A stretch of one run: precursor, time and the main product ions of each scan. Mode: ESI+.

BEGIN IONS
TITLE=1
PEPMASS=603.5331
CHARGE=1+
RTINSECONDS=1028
133.079 10
135.164 11
137.055 9
145.056 6
147.108 8
149.099 14
151.122 7
153.201 4
161.116 11
163.127 17
165.166 6
171.120 3
173.136 4
175.197 17
177.119 12
179.162 4
189.187 12
191.210 5
193.090 5
201.100 4
207.149 4
213.251 4
235.226 5
245.273 25
249.210 18
263.211 100
267.237 51
283.276 5
301.247 10
319.278 99
325.383 5
335.356 4
341.312 13
511.451 6
529.513 35
547.602 15
END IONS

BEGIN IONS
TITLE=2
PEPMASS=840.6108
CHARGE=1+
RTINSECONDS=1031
184.100 13
524.492 2
546.531 5
603.612 5
627.640 24
643.731 3
655.575 4
657.583 15
781.450 100
782.635 29
802.575 23
803.602 9
804.704 4
822.722 4
END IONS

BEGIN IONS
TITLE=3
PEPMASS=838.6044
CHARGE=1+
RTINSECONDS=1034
502.395 2
524.365 6
653.633 14
655.429 4
723.500 3
775.584 6
778.512 15
779.546 13
780.540 100
791.577 2
802.662 12
803.615 8
806.723 2
820.847 4
828.912 2
END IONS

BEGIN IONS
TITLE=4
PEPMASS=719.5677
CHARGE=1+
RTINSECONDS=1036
184.033 100
595.498 16
701.593 20
END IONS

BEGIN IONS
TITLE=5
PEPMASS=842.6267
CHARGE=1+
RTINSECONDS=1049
464.283 10
500.368 4
501.411 5
502.332 29
503.377 7
518.325 13
546.605 4
547.416 4
558.058 5
600.303 23
601.241 4
657.504 9
659.486 43
731.490 7
744.343 4
745.353 4
756.639 13
757.573 55
771.540 8
778.554 10
781.756 7
782.613 11
783.541 50
784.565 35
790.540 5
793.682 5
796.532 7
797.556 4
799.278 7
804.522 100
805.618 38
806.647 19
810.537 11
824.596 13
828.537 8
842.617 21
END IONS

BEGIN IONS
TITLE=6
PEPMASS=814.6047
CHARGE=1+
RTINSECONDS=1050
184.108 100
341.421 6
474.138 5
478.340 4
500.291 7
502.395 36
503.335 11
504.473 7
505.335 16
524.417 6
550.359 8
552.369 9
560.300 5
586.378 4
599.520 5
627.631 6
628.740 13
629.603 25
631.555 22
672.954 10
673.699 83
674.696 10
716.515 7
754.745 17
755.553 74
756.488 28
758.529 5
771.538 8
778.540 13
779.601 5
780.790 5
782.465 29
784.802 6
796.570 88
797.712 19
804.634 5
END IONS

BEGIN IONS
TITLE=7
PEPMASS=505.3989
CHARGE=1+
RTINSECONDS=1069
199.198 4
220.861 6
293.181 4
300.353 4
329.205 7
335.404 3
355.233 4
362.243 4
365.112 7
375.207 8
381.217 4
383.727 4
393.244 4
406.160 3
407.444 6
418.813 6
419.880 7
421.191 6
428.825 6
431.040 5
442.375 4
443.407 6
445.078 26
447.332 10
453.751 4
462.286 4
469.368 4
475.011 10
475.918 9
487.194 39
488.235 26
489.831 3
496.147 14
496.952 100
497.605 4
499.665 5
END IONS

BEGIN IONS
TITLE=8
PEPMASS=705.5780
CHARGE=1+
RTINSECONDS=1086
184.059 100
184.995 20
186.027 2
686.548 13
687.574 3
END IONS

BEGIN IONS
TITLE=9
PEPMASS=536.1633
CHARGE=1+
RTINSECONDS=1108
147.066 20
149.045 32
167.055 2
221.084 13
223.064 9
225.043 2
281.051 100
299.062 39
326.966 15
341.018 16
344.977 9
355.070 2
359.028 6
415.037 43
503.108 2
END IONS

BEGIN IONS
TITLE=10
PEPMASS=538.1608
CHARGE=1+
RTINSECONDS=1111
147.065 37
148.065 3
149.045 62
149.062 10
150.044 9
151.041 15
167.055 3
221.084 19
222.085 4
223.077 10
224.065 3
225.055 4
227.040 3
239.095 3
281.051 88
282.051 42
283.048 100
299.062 34
300.062 15
301.059 37
326.965 10
327.966 8
328.963 24
341.017 9
342.017 5
343.014 19
344.975 6
345.977 5
346.974 17
357.069 3
360.027 3
361.025 8
401.006 3
415.036 7
416.037 8
417.035 48
END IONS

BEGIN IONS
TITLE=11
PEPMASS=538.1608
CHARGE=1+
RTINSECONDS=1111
281.030 11
282.057 5
283.032 12
299.051 2
301.033 2
504.308 6
505.088 44
520.262 18
521.124 100
END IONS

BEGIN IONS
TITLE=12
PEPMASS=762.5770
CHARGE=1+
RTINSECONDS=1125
125.000 4
184.073 100
185.077 38
186.078 35
187.081 7
END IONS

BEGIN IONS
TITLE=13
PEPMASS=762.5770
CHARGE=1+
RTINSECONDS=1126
184.045 100
185.020 47
186.021 46
187.010 9
END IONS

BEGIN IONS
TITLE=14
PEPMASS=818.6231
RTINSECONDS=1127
184.005 100
635.490 4
759.595 4
760.618 16
780.531 12
END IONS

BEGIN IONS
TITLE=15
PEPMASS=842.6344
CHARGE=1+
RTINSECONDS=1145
146.982 37
184.073 30
455.254 2
513.235 5
637.519 20
659.500 100
783.491 12
END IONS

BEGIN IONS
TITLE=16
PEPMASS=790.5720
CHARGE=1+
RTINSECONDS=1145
184.033 100
480.355 3
550.329 15
648.488 6
649.508 26
731.597 5
746.492 8
747.502 6
END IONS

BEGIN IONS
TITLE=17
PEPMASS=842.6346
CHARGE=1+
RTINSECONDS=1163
146.982 8
184.073 100
518.271 2
590.812 2
640.680 2
658.549 3
659.529 13
709.542 2
724.883 2
783.521 11
END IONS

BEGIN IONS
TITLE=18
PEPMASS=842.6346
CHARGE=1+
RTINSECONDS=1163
184.150 9
550.295 3
659.599 2
781.920 6
782.594 44
783.550 97
784.605 100
END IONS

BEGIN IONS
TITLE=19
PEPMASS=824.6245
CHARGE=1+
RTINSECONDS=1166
100.112 3
102.906 3
106.879 3
111.076 3
111.947 4
184.073 100
185.077 15
186.077 6
198.089 16
246.997 3
256.261 3
479.773 3
633.617 3
END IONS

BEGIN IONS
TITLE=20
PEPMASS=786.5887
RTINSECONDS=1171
184.064 100
185.041 23
186.095 8
367.247 6
743.530 15
END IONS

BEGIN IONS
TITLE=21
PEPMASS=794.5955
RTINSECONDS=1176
184.050 100
185.036 19
186.062 5
526.301 3
527.399 6
528.397 3
553.457 4
611.596 7
613.711 2
735.497 32
END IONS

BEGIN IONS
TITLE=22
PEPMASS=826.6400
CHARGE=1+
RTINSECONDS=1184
184.091 94
437.262 4
440.403 3
462.314 11
463.705 3
464.405 23
496.450 3
521.348 3
527.069 2
528.255 3
585.604 4
600.661 3
601.530 4
643.468 12
648.455 2
653.930 3
676.254 3
702.608 3
717.385 2
764.663 15
765.494 6
766.433 5
767.461 100
768.654 64
769.426 2
783.498 4
790.604 2
791.527 3
792.624 3
794.609 5
796.600 3
797.716 4
807.951 2
808.711 7
END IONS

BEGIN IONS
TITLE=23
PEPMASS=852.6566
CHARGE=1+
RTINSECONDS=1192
184.055 21
407.340 4
432.026 4
464.564 9
478.318 6
488.430 4
490.459 16
536.219 12
548.551 3
560.354 3
589.425 4
607.693 3
639.666 3
661.153 3
668.213 3
669.391 9
688.378 4
694.523 4
701.397 4
711.661 5
712.420 4
767.639 8
776.382 4
784.548 3
790.596 3
791.640 3
793.442 84
794.550 100
816.538 13
817.778 9
818.602 3
832.536 3
833.749 4
834.662 10
835.519 8
836.132 3
END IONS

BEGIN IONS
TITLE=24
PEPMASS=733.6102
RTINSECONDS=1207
184.061 100
185.014 18
292.272 2
714.611 15
715.640 3
END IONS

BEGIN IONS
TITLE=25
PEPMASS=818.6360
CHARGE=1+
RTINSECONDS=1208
184.041 18
506.310 2
675.990 2
758.690 2
759.628 13
760.604 100
800.722 3
END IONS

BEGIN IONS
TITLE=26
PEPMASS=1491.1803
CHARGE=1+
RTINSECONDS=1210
713.648 2
731.650 57
732.620 9
745.665 3
760.644 89
761.618 13
774.661 9
943.712 100
944.656 17
END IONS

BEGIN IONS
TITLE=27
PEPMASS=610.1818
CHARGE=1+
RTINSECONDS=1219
147.066 11
149.045 17
221.084 43
225.043 2
239.095 7
266.999 27
281.051 32
285.009 26
299.062 13
326.966 6
344.977 4
355.070 100
400.984 21
415.037 10
418.995 4
END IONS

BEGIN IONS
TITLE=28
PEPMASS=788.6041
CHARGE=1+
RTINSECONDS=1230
184.072 100
185.041 25
186.052 10
END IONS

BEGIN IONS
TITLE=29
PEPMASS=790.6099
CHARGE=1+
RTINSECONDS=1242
125.000 4
184.073 100
185.077 42
186.077 43
187.081 8
END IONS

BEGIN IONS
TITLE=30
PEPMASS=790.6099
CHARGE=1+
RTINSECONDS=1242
184.051 100
185.055 47
186.013 44
187.019 11
188.041 2
END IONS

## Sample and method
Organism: Homo sapiens
Method: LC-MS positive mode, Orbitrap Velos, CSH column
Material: plasma
Extract: modified Folch chloroform/methanol
Title: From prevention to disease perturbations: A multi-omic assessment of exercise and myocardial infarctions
